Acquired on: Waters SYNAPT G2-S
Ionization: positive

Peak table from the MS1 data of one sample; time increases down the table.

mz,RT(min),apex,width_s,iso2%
827.716,11.22,4.1e2,28,-
607.391,11.24,1.6e3,7,-
797.740,11.24,7.6e2,19,-
731.497,11.24,6.5e2,13,-
580.515,11.24,5.4e2,7,-
726.541,11.24,4.3e2,12,-
626.659,11.24,4.0e2,50,-
351.017,11.26,1.3e3,29,-
817.666,11.26,1.2e3,31,-
920.744,11.26,5.9e2,23,-
832.240,11.26,4.8e2,21,-
708.508,11.26,4.2e2,12,-
494.566,11.27,2.9e3,7,-
361.366,11.27,8.6e2,51,-
664.512,11.27,4.4e2,9,-
696.650,11.29,2.2e3,14,-
664.535,11.29,1.7e3,5,-
733.530,11.29,8.2e2,8,-
430.973,11.29,7.2e2,31,-
776.532,11.29,7.0e2,5,-
921.740,11.29,6.9e2,9,-
677.475,11.29,5.0e2,39,-
458.275,11.29,4.5e2,41,-
217.105,11.29,4.2e2,56,-
990.778,11.29,4.1e2,15,-
693.529,11.32,2.5e3,10,-
577.435,11.32,8.1e2,7,-
835.754,11.32,6.1e2,9,-
806.719,11.32,5.3e2,27,-
896.722,11.32,4.4e2,19,-
818.725,11.32,4.4e2,10,-
799.677,11.32,4.4e2,68,-
393.298,11.32,4.3e2,34,-
883.716,11.32,4.3e2,22,-
594.371,11.32,4.0e2,31,-
920.733,11.34,6.1e2,39,45
843.666,11.34,4.4e2,26,-
469.329,11.35,4.2e3,7,-
694.530,11.35,1.0e3,11,-
429.241,11.35,9.7e2,12,-
